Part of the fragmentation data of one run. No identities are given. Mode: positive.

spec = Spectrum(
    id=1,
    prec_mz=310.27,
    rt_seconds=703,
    peak_mz=np.array([46.97,81.11,81.99,111.46,112.93,130.70,138.76,155.19,214.26,218.90,243.00,267.91,271.05,278.21,278.40,307.93,308.18,310.27]),
    y=np.array([0.073,0.072,0.059,0.073,0.061,0.069,0.073,0.080,0.066,0.062,0.097,0.069,0.064,0.062,0.075,0.072,0.084,1.000])
)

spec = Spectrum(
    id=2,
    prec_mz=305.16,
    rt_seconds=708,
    peak_mz=np.array([72.05,102.10,116.30,120.36,171.86,172.86,190.87,206.97,220.34,241.68,246.31,256.26,258.12,281.94,284.91,292.20,305.16,305.29]),
    y=np.array([0.046,0.038,0.043,0.042,0.038,0.044,0.038,0.048,0.041,0.044,0.043,0.097,0.038,0.044,0.047,0.039,1.000,0.072])
)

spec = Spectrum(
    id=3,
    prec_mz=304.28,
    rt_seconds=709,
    peak_mz=np.array([87.36,95.36,100.09,118.09,136.93,149.02,151.77,169.17,188.24,235.55,242.43,256.26,257.27,259.31,262.85,263.90,286.27,304.28]),
    y=np.array([0.015,0.017,0.018,0.016,0.016,0.015,0.017,0.016,0.016,0.015,0.017,0.107,0.022,0.015,0.015,0.015,0.024,1.000])
)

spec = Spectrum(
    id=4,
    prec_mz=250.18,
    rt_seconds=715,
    peak_mz=np.array([66.85,98.59,104.30,158.96,165.22,167.92,168.93,189.86,195.02,207.23,208.88,208.95,211.92,234.12,241.89,243.21,250.13,250.18]),
    y=np.array([0.087,0.069,0.083,0.063,0.065,0.089,0.076,0.066,0.063,0.067,0.066,0.126,0.065,0.066,0.080,0.076,0.066,1.000])
)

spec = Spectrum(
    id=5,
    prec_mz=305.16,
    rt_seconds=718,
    peak_mz=np.array([90.46,147.36,153.00,161.02,179.00,198.06,224.95,225.91,226.89,235.63,237.88,238.17,263.92,277.94,286.39,305.11,305.16,305.29]),
    y=np.array([0.085,0.085,0.082,0.111,0.097,0.087,0.085,0.077,0.080,0.094,0.101,0.075,0.108,0.078,0.099,0.092,1.000,0.118])
)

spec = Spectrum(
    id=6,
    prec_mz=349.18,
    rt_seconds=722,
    peak_mz=np.array([86.04,139.07,162.25,201.96,217.90,250.17,259.06,263.89,301.14,302.40,303.42,307.63,307.87,329.65,330.11,347.13,349.18,349.26]),
    y=np.array([0.082,0.079,0.099,0.072,0.074,0.321,0.074,0.087,0.079,0.080,0.085,0.075,0.090,0.099,0.075,0.090,1.000,0.087])
)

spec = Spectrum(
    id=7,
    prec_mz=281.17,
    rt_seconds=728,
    peak_mz=np.array([58.98,74.65,118.14,140.10,171.07,177.12,184.89,201.05,202.04,204.64,205.15,208.46,229.10,247.99,264.69,274.69,279.09,281.17]),
    y=np.array([0.045,0.039,0.046,0.043,0.074,0.070,0.046,0.070,0.061,0.054,0.046,0.042,0.049,0.046,0.041,0.042,0.146,1.000])
)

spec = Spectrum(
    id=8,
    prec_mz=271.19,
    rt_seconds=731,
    peak_mz=np.array([75.56,88.58,118.03,123.12,141.24,145.54,151.88,157.93,158.96,188.92,199.47,225.22,242.40,247.76,258.94,269.20,271.14,271.19]),
    y=np.array([0.062,0.066,0.064,0.065,0.061,0.066,0.061,0.074,0.062,0.061,0.072,0.075,0.062,0.064,0.066,0.082,0.062,1.000])
)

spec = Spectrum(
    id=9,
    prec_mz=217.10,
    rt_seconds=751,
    peak_mz=np.array([45.03,60.65,77.39,79.37,95.59,110.41,169.84,173.99,176.97,179.47,187.75,195.39,209.15,216.85,217.10,217.16]),
    y=np.array([0.052,0.053,0.107,0.067,0.069,0.060,0.051,0.060,0.073,0.062,0.069,0.059,0.067,0.052,1.000,0.051])
)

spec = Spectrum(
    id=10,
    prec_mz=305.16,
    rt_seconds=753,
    peak_mz=np.array([48.95,55.73,90.38,93.93,112.97,142.76,150.94,155.41,183.91,192.88,202.90,206.06,268.92,271.31,281.93,283.91,303.14,305.16]),
    y=np.array([0.057,0.067,0.068,0.068,0.059,0.070,0.061,0.064,0.067,0.059,0.071,0.063,0.060,0.063,0.071,0.060,0.109,1.000])
)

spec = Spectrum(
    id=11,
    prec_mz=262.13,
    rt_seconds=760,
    peak_mz=np.array([48.12,60.09,61.46,75.98,114.95,135.69,143.73,158.99,164.95,171.99,176.97,213.12,215.88,224.25,225.59,257.04,262.13,262.50]),
    y=np.array([0.305,0.390,0.287,0.268,0.403,0.293,0.268,0.311,0.317,0.274,0.274,0.299,0.281,0.335,0.305,0.378,1.000,0.317])
)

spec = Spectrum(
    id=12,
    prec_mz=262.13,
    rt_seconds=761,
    peak_mz=np.array([58.28,60.19,112.29,119.37,135.26,174.63,178.92,180.78,188.45,207.13,215.39,216.94,217.99,239.08,253.35,253.40,262.14,262.19]),
    y=np.array([0.166,0.156,0.159,0.139,0.149,0.139,0.136,0.152,0.149,0.139,0.205,0.156,0.166,0.169,0.195,0.146,1.000,0.258])
)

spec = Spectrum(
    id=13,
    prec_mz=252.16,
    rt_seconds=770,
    peak_mz=np.array([128.97,140.03,170.96,175.15,176.98,194.15,195.91,204.94,208.95,213.93,220.90,225.03,231.93,232.08,234.91,237.14,240.94,252.16]),
    y=np.array([0.102,0.506,0.098,0.100,0.114,0.157,0.132,0.089,0.103,0.157,0.089,0.087,0.128,0.146,0.105,0.093,0.100,1.000])
)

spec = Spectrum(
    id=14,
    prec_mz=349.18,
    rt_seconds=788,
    peak_mz=np.array([129.35,164.94,205.90,205.95,212.02,217.01,239.38,252.20,260.88,272.97,298.30,302.94,306.39,345.41,347.02,348.99,349.18,349.24]),
    y=np.array([0.057,0.044,0.045,0.053,0.046,0.046,0.047,0.043,0.048,0.078,0.042,0.052,0.045,0.058,0.066,0.118,1.000,0.045])
)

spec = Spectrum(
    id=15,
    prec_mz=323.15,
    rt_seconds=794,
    peak_mz=np.array([125.96,163.15,167.92,193.16,195.93,249.25,252.12,274.84,277.07,288.36,292.53,303.27,315.75,320.23,321.13,321.24,323.15,323.25]),
    y=np.array([0.075,0.084,0.069,0.072,0.073,0.072,0.081,0.075,0.073,0.084,0.090,0.086,0.094,0.075,0.097,0.139,1.000,0.105])
)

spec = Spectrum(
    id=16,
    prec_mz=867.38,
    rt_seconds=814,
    peak_mz=np.array([365.23,453.17,454.17,455.17,456.16]),
    y=np.array([0.030,1.000,0.256,0.123,0.046])
)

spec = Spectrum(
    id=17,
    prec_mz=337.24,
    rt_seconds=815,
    peak_mz=np.array([93.15,122.06,141.73,141.96,157.08,164.61,174.04,175.08,184.40,227.59,236.08,238.59,238.89,239.16,245.10,282.03,317.09,337.24]),
    y=np.array([0.067,0.049,0.054,0.058,0.063,0.059,0.053,0.052,0.071,0.110,0.051,0.070,0.061,0.272,0.053,0.067,0.051,1.000])
)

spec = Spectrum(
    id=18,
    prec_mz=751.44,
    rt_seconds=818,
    peak_mz=np.array([99.33,156.60,237.01,254.14,284.54,302.40,302.45,319.32,327.73,337.23,338.24,339.07,339.23,410.10,414.10,437.19,438.19,749.54]),
    y=np.array([0.078,0.061,0.052,0.075,0.059,0.059,0.061,0.064,0.051,1.000,0.352,0.051,0.090,0.051,0.057,0.344,0.184,0.061])
)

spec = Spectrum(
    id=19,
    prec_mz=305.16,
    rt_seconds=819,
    peak_mz=np.array([88.25,116.05,118.72,138.17,142.58,160.55,180.22,207.53,226.27,232.01,241.06,247.91,251.05,265.87,265.91,278.41,280.87,305.16]),
    y=np.array([0.044,0.037,0.043,0.043,0.055,0.037,0.035,0.041,0.038,0.048,0.043,0.052,0.047,0.043,0.045,0.041,0.043,1.000])
)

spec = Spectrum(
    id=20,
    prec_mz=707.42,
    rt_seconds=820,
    peak_mz=np.array([150.75,180.45,181.29,186.78,196.56,212.34,217.19,292.86,293.21,355.21,368.25,378.27,400.47,437.11,437.19,438.20,439.20,557.76]),
    y=np.array([0.056,0.056,0.064,0.070,0.064,0.056,0.058,0.075,0.071,0.059,0.071,0.066,0.059,0.079,1.000,0.540,0.135,0.056])
)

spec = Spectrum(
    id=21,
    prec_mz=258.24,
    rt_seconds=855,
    peak_mz=np.array([46.60,101.19,113.44,131.28,141.09,188.57,192.60,203.73,204.13,211.89,217.08,222.27,226.89,240.23,243.10,244.98,256.27,258.24]),
    y=np.array([0.441,0.378,0.423,0.532,0.396,0.604,0.387,0.459,0.378,0.414,0.387,0.496,0.369,0.387,0.396,0.396,1.000,0.901])
)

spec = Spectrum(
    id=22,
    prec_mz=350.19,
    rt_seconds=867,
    peak_mz=np.array([53.09,98.41,104.07,149.05,173.08,190.90,215.57,236.21,258.88,259.53,309.11,309.48,311.00,313.09,347.27,348.66,350.19,350.27]),
    y=np.array([0.301,0.409,0.265,0.295,0.247,0.307,0.265,0.265,0.277,0.265,0.271,0.259,0.259,0.367,0.259,0.259,1.000,0.530])
)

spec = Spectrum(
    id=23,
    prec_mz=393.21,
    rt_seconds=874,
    peak_mz=np.array([96.92,129.90,145.50,239.86,249.11,272.12,280.16,294.92,317.21,321.98,327.97,331.08,331.16,375.53,390.22,393.21,393.30,393.39]),
    y=np.array([0.111,0.113,0.106,0.106,0.102,0.097,0.095,0.111,0.104,0.095,0.099,0.111,0.095,0.157,0.109,1.000,0.275,0.109])
)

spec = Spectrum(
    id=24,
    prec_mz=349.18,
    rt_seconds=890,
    peak_mz=np.array([76.55,123.08,138.12,169.09,172.77,240.85,247.70,251.15,253.61,266.53,282.32,284.78,289.15,299.28,301.77,333.28,347.21,349.19]),
    y=np.array([0.067,0.078,0.071,0.080,0.078,0.065,0.103,0.090,0.069,0.099,0.077,0.095,0.125,0.075,0.082,0.092,0.084,1.000])
)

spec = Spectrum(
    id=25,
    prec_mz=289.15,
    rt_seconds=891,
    peak_mz=np.array([51.68,71.69,139.39,151.14,186.81,191.01,191.88,193.87,206.09,212.55,220.98,233.09,234.09,242.52,247.89,249.89,263.87,289.15]),
    y=np.array([0.055,0.051,0.064,0.050,0.050,0.053,0.050,0.049,0.049,0.061,0.074,0.273,0.045,0.073,0.058,0.062,0.114,1.000])
)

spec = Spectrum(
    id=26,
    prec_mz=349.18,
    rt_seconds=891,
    peak_mz=np.array([49.06,91.02,105.12,121.49,173.47,201.36,246.92,252.62,261.59,289.15,290.16,307.18,314.75,330.81,341.08,347.17,349.13,349.18]),
    y=np.array([0.054,0.057,0.063,0.064,0.072,0.057,0.064,0.066,0.090,0.131,0.057,0.070,0.064,0.064,0.070,0.076,0.063,1.000])
)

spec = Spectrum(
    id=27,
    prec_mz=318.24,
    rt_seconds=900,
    peak_mz=np.array([98.10,121.08,129.99,138.48,141.63,157.94,183.07,191.40,198.99,219.11,234.36,262.26,297.07,311.41,315.10,316.08,316.18,318.24]),
    y=np.array([0.085,0.083,0.088,0.085,0.103,0.085,0.096,0.096,0.099,0.085,0.087,0.085,0.098,0.098,0.169,0.219,0.101,1.000])
)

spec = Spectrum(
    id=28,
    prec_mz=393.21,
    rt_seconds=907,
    peak_mz=np.array([134.42,187.15,206.97,207.07,224.14,279.10,279.30,294.18,314.17,314.65,322.95,349.87,352.19,353.64,373.36,381.21,389.71,393.21]),
    y=np.array([0.089,0.085,0.108,0.081,0.099,0.097,0.080,0.087,0.093,0.089,0.089,0.093,0.083,0.097,0.083,0.095,0.091,1.000])
)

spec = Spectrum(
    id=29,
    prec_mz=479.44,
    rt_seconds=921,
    peak_mz=np.array([125.10,157.12,209.14,225.15,269.02,285.01,321.33,322.33,343.74,376.91,385.82,400.02,421.36,441.30,461.43,462.43,477.29,479.44]),
    y=np.array([0.031,0.033,0.031,0.052,0.030,0.032,0.099,0.038,0.029,0.029,0.033,0.036,0.080,0.031,0.220,0.057,0.033,1.000])
)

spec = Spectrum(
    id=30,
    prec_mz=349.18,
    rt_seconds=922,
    peak_mz=np.array([121.11,126.07,139.66,151.12,160.81,183.83,212.85,217.20,235.41,236.95,277.89,281.90,291.19,310.14,310.89,336.73,349.04,349.18]),
    y=np.array([0.080,0.063,0.088,0.059,0.059,0.079,0.068,0.067,0.060,0.057,0.057,0.067,0.068,0.067,0.068,0.061,0.078,1.000])
)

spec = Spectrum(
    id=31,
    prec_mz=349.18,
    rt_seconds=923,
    peak_mz=np.array([59.84,121.53,129.99,160.33,172.86,173.13,198.77,205.17,221.99,293.16,307.23,309.19,333.27,337.03,347.21,348.94,349.18,349.23]),
    y=np.array([0.045,0.067,0.058,0.052,0.043,0.046,0.047,0.057,0.048,0.052,0.062,0.052,0.056,0.050,0.047,0.045,1.000,0.047])
)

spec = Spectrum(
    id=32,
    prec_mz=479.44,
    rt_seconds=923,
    peak_mz=np.array([105.70,114.95,125.08,225.14,321.32,322.33,344.96,386.46,406.37,414.76,421.36,422.36,427.09,459.42,461.43,462.43,477.42,479.44]),
    y=np.array([0.079,0.082,0.082,0.120,0.168,0.152,0.078,0.076,0.089,0.094,0.282,0.111,0.089,0.111,0.528,0.170,0.079,1.000])
)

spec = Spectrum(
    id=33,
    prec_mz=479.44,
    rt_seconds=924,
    peak_mz=np.array([92.18,202.61,225.14,231.38,241.42,264.19,321.33,382.25,405.37,421.36,422.36,441.31,459.42,461.43,462.43,463.32,463.43,479.44]),
    y=np.array([0.061,0.071,0.108,0.071,0.070,0.062,0.241,0.064,0.074,0.224,0.158,0.062,0.064,0.402,0.166,0.067,0.123,1.000])
)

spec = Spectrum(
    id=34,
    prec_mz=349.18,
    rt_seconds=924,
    peak_mz=np.array([77.12,122.05,143.76,150.08,173.08,192.60,196.97,235.97,265.86,276.26,301.88,328.79,335.32,346.05,347.26,348.90,349.13,349.18]),
    y=np.array([0.059,0.070,0.066,0.055,0.055,0.068,0.058,0.049,0.058,0.053,0.049,0.075,0.062,0.075,0.048,0.051,0.076,1.000])
)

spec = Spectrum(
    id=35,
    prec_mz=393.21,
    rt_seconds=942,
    peak_mz=np.array([69.85,114.17,159.02,159.11,170.02,197.92,209.90,273.18,277.09,295.22,323.20,329.80,335.17,355.02,390.29,393.12,393.21,393.32]),
    y=np.array([0.069,0.087,0.076,0.068,0.072,0.079,0.084,0.069,0.076,0.090,0.072,0.076,0.071,0.074,0.095,0.068,1.000,0.141])
)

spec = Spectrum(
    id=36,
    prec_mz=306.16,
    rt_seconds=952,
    peak_mz=np.array([69.55,75.37,75.97,113.28,125.14,125.81,149.02,188.74,221.50,223.46,239.92,251.80,260.27,277.41,282.65,287.14,306.16,306.22]),
    y=np.array([0.110,0.108,0.101,0.116,0.112,0.124,0.422,0.152,0.105,0.110,0.114,0.108,0.105,0.103,0.131,0.112,1.000,0.217])
)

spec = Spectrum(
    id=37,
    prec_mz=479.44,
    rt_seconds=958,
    peak_mz=np.array([78.24,88.83,115.06,165.08,180.10,182.09,225.11,225.14,225.19,237.15,258.89,409.31,421.36,459.40,461.42,462.43,463.43,479.44]),
    y=np.array([0.171,0.089,0.080,0.095,0.079,0.107,0.077,0.181,0.082,0.090,0.094,0.079,0.315,0.122,0.642,0.333,0.198,1.000])
)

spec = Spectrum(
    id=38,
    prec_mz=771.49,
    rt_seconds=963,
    peak_mz=np.array([174.94,214.61,339.25,377.21,471.04,536.76,557.56,587.68,588.75,657.26,667.66,696.47,768.56,771.49,771.76]),
    y=np.array([0.078,0.088,0.082,0.084,0.088,0.076,0.090,0.080,0.096,0.082,0.076,0.073,0.080,1.000,0.080])
)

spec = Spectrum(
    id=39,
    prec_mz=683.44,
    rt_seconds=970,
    peak_mz=np.array([129.87,226.96,243.12,252.82,265.18,277.11,362.71,369.88,412.32,501.78,621.01,640.14,649.41,652.17,659.34,681.54,683.18,683.43]),
    y=np.array([0.047,0.060,0.046,0.073,0.055,0.064,0.064,0.066,0.047,0.048,0.048,0.052,0.048,0.048,0.048,0.047,0.053,1.000])
)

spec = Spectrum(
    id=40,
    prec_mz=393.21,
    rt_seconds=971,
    peak_mz=np.array([105.99,133.08,169.17,181.21,234.94,263.08,266.97,280.00,285.98,302.91,323.31,337.14,347.12,347.79,373.20,377.32,393.21,393.30]),
    y=np.array([0.096,0.089,0.074,0.068,0.074,0.078,0.090,0.105,0.074,0.102,0.066,0.081,0.070,0.074,0.081,0.096,1.000,0.070])
)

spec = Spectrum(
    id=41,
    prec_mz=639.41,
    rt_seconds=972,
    peak_mz=np.array([193.18,226.95,228.14,243.12,244.83,354.35,360.20,391.79,519.63,523.76,553.30,554.29,598.58,605.93,623.16,628.10,639.41,639.78]),
    y=np.array([0.029,0.053,0.027,0.028,0.029,0.025,0.031,0.032,0.031,0.027,0.047,0.026,0.032,0.028,0.029,0.033,1.000,0.029])
)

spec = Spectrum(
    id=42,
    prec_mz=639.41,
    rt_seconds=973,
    peak_mz=np.array([126.06,155.07,177.11,315.20,326.87,354.34,360.34,365.20,382.38,479.06,490.07,516.56,531.06,575.10,576.94,617.77,639.21,639.40]),
    y=np.array([0.036,0.029,0.030,0.034,0.031,0.046,0.032,0.033,0.029,0.030,0.033,0.032,0.029,0.031,0.031,0.039,0.031,1.000])
)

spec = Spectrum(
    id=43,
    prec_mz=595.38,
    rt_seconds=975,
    peak_mz=np.array([155.07,171.06,186.95,226.95,250.18,283.73,319.21,342.24,346.89,423.16,491.07,509.28,556.28,591.38,593.81,595.05,595.11,595.38]),
    y=np.array([0.030,0.030,0.030,0.027,0.032,0.026,0.030,0.030,0.033,0.032,0.028,0.063,0.032,0.037,0.027,0.041,0.036,1.000])
)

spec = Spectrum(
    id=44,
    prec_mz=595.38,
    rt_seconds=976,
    peak_mz=np.array([155.07,156.08,173.08,246.12,301.21,313.27,317.82,341.18,400.20,406.80,455.25,473.27,496.29,509.27,572.54,592.38,595.20,595.38]),
    y=np.array([0.026,0.026,0.032,0.029,0.030,0.041,0.029,0.026,0.025,0.024,0.025,0.030,0.031,0.034,0.027,0.041,0.032,1.000])
)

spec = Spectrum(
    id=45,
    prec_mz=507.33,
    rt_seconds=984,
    peak_mz=np.array([120.28,156.07,158.90,171.06,173.03,174.04,233.09,243.11,284.92,314.84,336.27,391.79,407.90,421.22,424.14,441.31,507.33,507.47]),
    y=np.array([0.038,0.047,0.048,0.039,0.042,0.039,0.044,0.044,0.040,0.046,0.048,0.039,0.053,0.055,0.041,0.038,1.000,0.039])
)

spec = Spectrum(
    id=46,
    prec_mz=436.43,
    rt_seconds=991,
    peak_mz=np.array([97.05,97.07,112.10,263.46,284.28,301.29,302.30,315.21,339.34,339.56,340.34,357.35,358.35,359.35,372.10,375.37,434.30,436.43]),
    y=np.array([0.083,0.092,0.090,0.121,0.098,0.148,0.114,0.100,0.151,0.105,0.143,1.000,0.136,0.136,0.088,0.097,0.085,0.139])
)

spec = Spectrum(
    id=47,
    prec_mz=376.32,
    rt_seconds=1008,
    peak_mz=np.array([46.47,129.98,149.02,168.70,179.03,187.12,215.24,224.57,235.04,249.11,279.22,291.15,294.98,309.20,320.21,329.25,376.26,376.32]),
    y=np.array([0.062,0.066,0.068,0.068,0.063,0.061,0.063,0.075,0.080,0.062,0.062,0.065,0.066,0.062,0.062,0.089,0.069,1.000])
)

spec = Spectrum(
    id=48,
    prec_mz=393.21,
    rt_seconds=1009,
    peak_mz=np.array([56.18,127.14,136.77,149.02,185.55,197.65,208.14,238.92,312.44,330.16,350.97,363.27,372.30,374.91,391.15,391.19,391.27,393.21]),
    y=np.array([0.060,0.068,0.064,0.110,0.066,0.060,0.060,0.063,0.073,0.063,0.088,0.079,0.079,0.063,0.064,0.069,0.062,1.000])
)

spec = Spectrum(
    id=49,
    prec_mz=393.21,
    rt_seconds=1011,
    peak_mz=np.array([149.03,156.50,158.97,185.38,199.08,213.02,245.10,273.99,299.28,306.90,311.81,331.18,343.20,349.53,391.27,393.05,393.21,393.31]),
    y=np.array([0.140,0.075,0.066,0.075,0.087,0.071,0.068,0.079,0.068,0.072,0.071,0.075,0.069,0.075,0.072,0.103,1.000,0.108])
)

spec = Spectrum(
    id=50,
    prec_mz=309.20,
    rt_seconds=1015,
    peak_mz=np.array([123.12,130.07,149.02,165.05,171.61,213.93,221.15,268.04,277.04,281.98,291.77,294.48,306.16,307.16,309.00,309.04,309.13,309.20]),
    y=np.array([0.011,0.012,0.022,0.020,0.012,0.013,0.033,0.012,0.013,0.011,0.012,0.012,0.013,0.023,0.014,0.016,0.023,1.000])
)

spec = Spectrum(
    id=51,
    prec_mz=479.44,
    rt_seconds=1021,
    peak_mz=np.array([62.14,118.08,121.07,223.18,226.15,257.24,304.78,330.24,352.24,381.93,413.11,421.36,423.38,461.43,462.43,462.47,463.43,479.43]),
    y=np.array([0.077,0.075,0.103,0.091,0.082,0.082,0.082,0.111,0.082,0.080,0.097,0.203,0.077,0.314,0.104,0.080,0.125,1.000])
)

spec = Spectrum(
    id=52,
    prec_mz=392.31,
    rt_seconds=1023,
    peak_mz=np.array([46.87,55.24,74.98,87.25,103.63,144.49,148.73,150.03,151.46,159.97,164.09,178.12,206.15,207.16,273.99,297.24,381.21,392.31]),
    y=np.array([0.141,0.180,0.138,0.153,0.129,0.153,0.129,0.135,0.135,0.183,0.135,0.165,0.132,0.153,0.165,0.168,0.135,1.000])
)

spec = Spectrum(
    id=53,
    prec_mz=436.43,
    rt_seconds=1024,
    peak_mz=np.array([97.05,113.04,117.07,167.36,183.22,191.14,200.79,249.47,301.29,333.10,339.34,357.35,358.35,376.40,403.39,421.35,433.29,436.43]),
    y=np.array([0.081,0.086,0.085,0.095,0.091,0.085,0.091,0.091,0.264,0.107,0.340,1.000,0.303,0.095,0.091,0.110,0.088,0.239])
)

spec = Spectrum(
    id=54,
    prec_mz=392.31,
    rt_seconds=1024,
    peak_mz=np.array([93.71,96.04,110.24,131.01,139.43,167.03,178.12,180.04,207.16,213.06,222.15,236.16,264.20,275.18,276.19,343.22,374.30,392.32]),
    y=np.array([0.102,0.079,0.085,0.087,0.085,0.082,0.079,0.099,0.242,0.082,0.090,0.132,0.105,0.149,0.261,0.090,0.209,1.000])
)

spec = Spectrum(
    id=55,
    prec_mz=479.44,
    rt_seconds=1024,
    peak_mz=np.array([103.06,181.08,217.10,225.13,243.12,321.33,363.26,370.73,421.35,422.36,424.37,461.43,462.42,464.43,476.29,477.35,477.42,479.44]),
    y=np.array([0.124,0.109,0.103,0.093,0.095,0.196,0.095,0.101,0.120,0.148,0.109,0.295,0.254,0.097,0.103,0.165,0.111,1.000])
)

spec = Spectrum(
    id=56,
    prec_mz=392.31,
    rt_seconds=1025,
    peak_mz=np.array([102.84,152.88,178.12,196.38,207.16,220.18,248.19,276.19,277.20,321.14,329.03,365.23,374.30,376.30,377.83,379.17,390.76,392.31]),
    y=np.array([0.137,0.140,0.137,0.134,0.190,0.145,0.123,1.000,0.209,0.154,0.126,0.134,0.341,0.123,0.126,0.126,0.123,0.701])
)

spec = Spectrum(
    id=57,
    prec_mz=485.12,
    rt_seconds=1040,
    peak_mz=np.array([158.96,178.03,259.79,275.79,285.17,286.17,325.90,351.17,402.36,443.79,448.33,481.43,482.05,482.30,482.79,485.11,485.27,485.29]),
    y=np.array([0.102,0.055,0.051,0.057,0.051,0.056,0.060,0.051,0.056,0.065,0.077,0.096,0.056,0.061,0.093,1.000,0.059,0.085])
)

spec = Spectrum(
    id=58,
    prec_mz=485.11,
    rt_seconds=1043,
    peak_mz=np.array([173.08,180.40,210.17,263.14,315.15,319.30,378.28,381.28,400.29,434.73,452.28,464.42,482.28,482.45,483.30,485.11,485.30,485.35]),
    y=np.array([0.022,0.025,0.024,0.022,0.024,0.026,0.029,0.025,0.025,0.027,0.024,0.024,0.054,0.033,0.056,1.000,0.025,0.028])
)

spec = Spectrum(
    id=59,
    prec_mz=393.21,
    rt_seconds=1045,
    peak_mz=np.array([99.52,114.95,125.10,145.13,219.15,219.82,238.10,264.10,265.16,271.13,276.05,319.64,326.18,335.76,393.01,393.08,393.21,393.30]),
    y=np.array([0.045,0.041,0.041,0.041,0.042,0.048,0.043,0.053,0.042,0.045,0.041,0.041,0.048,0.044,0.045,0.042,1.000,0.043])
)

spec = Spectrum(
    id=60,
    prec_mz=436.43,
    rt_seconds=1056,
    peak_mz=np.array([98.05,101.06,109.11,138.05,196.75,284.29,301.29,305.18,315.31,339.34,340.35,357.35,358.36,375.36,376.37,413.42,414.41,436.44]),
    y=np.array([0.084,0.074,0.074,0.080,0.084,0.142,0.278,0.083,0.106,0.193,0.096,1.000,0.675,0.224,0.078,0.168,0.117,0.278])
)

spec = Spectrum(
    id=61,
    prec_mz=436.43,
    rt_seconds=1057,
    peak_mz=np.array([56.70,99.06,137.40,283.28,299.27,301.29,302.29,319.30,339.34,340.34,347.92,357.35,358.36,359.36,375.36,413.42,421.36,436.43]),
    y=np.array([0.094,0.081,0.084,0.106,0.078,0.096,0.094,0.147,0.296,0.267,0.084,1.000,0.359,0.110,0.112,0.109,0.091,0.441])
)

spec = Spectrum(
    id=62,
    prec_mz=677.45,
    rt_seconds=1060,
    peak_mz=np.array([114.08,208.82,291.15,311.26,339.24,352.12,362.92,439.21,584.57,625.70,643.39,657.65,657.70,658.63,673.37,674.59,675.64,677.44]),
    y=np.array([0.096,0.064,0.071,0.065,0.079,0.070,0.065,0.071,0.067,0.098,0.089,0.068,0.065,0.089,0.065,0.079,0.087,1.000])
)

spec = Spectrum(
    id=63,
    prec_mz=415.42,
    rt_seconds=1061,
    peak_mz=np.array([121.08,147.13,176.93,177.11,256.05,270.09,283.27,302.15,339.77,347.22,349.18,354.34,368.16,383.07,412.68,413.26,413.32,415.28]),
    y=np.array([0.058,0.066,0.055,0.062,0.054,0.054,0.068,0.054,0.058,0.057,0.104,0.057,0.058,0.075,0.058,1.000,0.133,0.162])
)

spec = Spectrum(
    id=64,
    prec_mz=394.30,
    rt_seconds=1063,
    peak_mz=np.array([66.17,149.02,151.98,167.04,168.97,193.21,249.16,256.06,272.63,290.85,291.59,334.33,337.28,376.33,392.35,392.54,394.21,394.30]),
    y=np.array([0.296,0.315,0.265,0.284,0.272,0.253,0.247,0.247,0.345,0.290,0.308,0.327,0.352,0.253,0.315,0.284,0.734,1.000])
)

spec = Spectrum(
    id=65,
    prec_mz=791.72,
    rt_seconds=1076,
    peak_mz=np.array([90.16,155.08,173.07,184.89,239.11,294.94,374.31,429.30,456.83,462.34,541.43,699.84,749.62,751.09,789.73,791.37,791.72,792.12]),
    y=np.array([0.067,0.069,0.067,0.078,0.066,0.073,0.067,0.064,0.072,0.066,0.067,0.082,0.078,0.063,0.081,0.072,1.000,0.064])
)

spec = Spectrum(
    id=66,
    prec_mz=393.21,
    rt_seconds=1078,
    peak_mz=np.array([50.29,56.95,101.65,141.62,157.10,159.03,174.13,191.03,207.88,226.96,231.91,265.96,301.28,357.37,377.35,382.87,393.21,393.29]),
    y=np.array([0.068,0.048,0.064,0.059,0.051,0.063,0.072,0.058,0.049,0.054,0.052,0.048,0.057,0.059,0.062,0.052,1.000,0.101])
)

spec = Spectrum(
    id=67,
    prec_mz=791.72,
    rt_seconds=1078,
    peak_mz=np.array([158.96,163.02,187.11,267.49,271.00,324.32,376.87,377.28,430.89,435.18,456.08,457.35,523.46,537.42,705.47,750.69,789.69,791.72]),
    y=np.array([0.069,0.061,0.065,0.080,0.079,0.056,0.063,0.058,0.063,0.069,0.056,0.056,0.065,0.063,0.085,0.068,0.080,1.000])
)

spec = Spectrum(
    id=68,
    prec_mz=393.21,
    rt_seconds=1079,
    peak_mz=np.array([92.01,109.64,120.98,188.37,196.67,200.98,242.78,253.09,322.87,326.78,329.24,339.85,378.33,390.49,391.27,391.32,393.21,393.29]),
    y=np.array([0.042,0.042,0.039,0.042,0.047,0.041,0.044,0.042,0.039,0.045,0.065,0.042,0.043,0.044,0.071,0.052,1.000,0.102])
)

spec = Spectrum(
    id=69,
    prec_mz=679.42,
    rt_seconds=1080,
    peak_mz=np.array([133.97,146.12,226.95,235.16,300.21,323.86,362.92,466.34,563.79,605.16,611.08,643.51,645.33,673.44,677.44,677.54,677.65,679.42]),
    y=np.array([0.044,0.043,0.043,0.049,0.046,0.044,0.048,0.049,0.046,0.046,0.048,0.048,0.050,0.044,0.181,0.045,0.078,1.000])
)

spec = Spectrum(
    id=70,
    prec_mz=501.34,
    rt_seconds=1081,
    peak_mz=np.array([158.96,182.90,184.89,185.88,226.95,265.26,318.65,415.30,415.54,433.27,435.17,437.24,455.36,461.27,497.32,498.37,501.25,501.34]),
    y=np.array([0.067,0.059,0.061,0.086,0.150,0.067,0.067,0.062,0.082,0.074,0.083,0.069,0.088,0.064,0.066,0.078,0.078,1.000])
)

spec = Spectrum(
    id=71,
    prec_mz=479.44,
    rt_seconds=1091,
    peak_mz=np.array([71.79,157.13,169.06,225.14,295.00,321.32,327.27,329.24,340.17,341.10,421.37,441.33,445.26,461.43,462.43,477.35,479.44,479.61]),
    y=np.array([0.115,0.107,0.115,0.123,0.098,0.217,0.098,0.100,0.100,0.115,0.150,0.123,0.115,0.320,0.201,0.104,1.000,0.102])
)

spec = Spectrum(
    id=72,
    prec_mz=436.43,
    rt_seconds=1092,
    peak_mz=np.array([99.06,115.99,132.40,155.13,283.28,301.29,315.30,319.30,320.31,339.34,340.35,357.35,358.36,359.35,375.37,413.42,414.42,436.43]),
    y=np.array([0.063,0.044,0.044,0.043,0.045,0.273,0.078,0.073,0.053,0.190,0.103,1.000,0.380,0.058,0.046,0.150,0.060,0.181])
)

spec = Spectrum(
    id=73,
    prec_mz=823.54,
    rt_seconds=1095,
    peak_mz=np.array([104.76,173.08,175.13,226.95,256.18,294.97,325.21,395.41,396.32,451.15,456.32,510.88,566.90,685.43,752.48,789.70,823.53,823.69]),
    y=np.array([0.064,0.070,0.065,0.353,0.060,0.068,0.077,0.060,0.061,0.061,0.080,0.063,0.087,0.063,0.064,0.087,1.000,0.321])
)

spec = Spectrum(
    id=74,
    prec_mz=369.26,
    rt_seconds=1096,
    peak_mz=np.array([108.02,141.07,166.62,179.15,184.89,187.15,221.13,239.77,283.25,290.60,301.15,302.23,313.22,329.17,367.16,367.32,367.36,369.26]),
    y=np.array([0.064,0.055,0.055,0.056,0.052,0.056,0.064,0.056,0.052,0.056,0.066,0.055,0.051,0.054,0.060,0.061,0.066,1.000])
)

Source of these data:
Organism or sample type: Peltigera hymenina (lichen)
MS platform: maXis
Run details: method: UHPLC C18, Maxis Q-TOF, positive ESI; material: lichen surface scrape; extract: 50:50 acetonitrile/water
Data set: Peltigera sp Lichen Average Surface Scrape
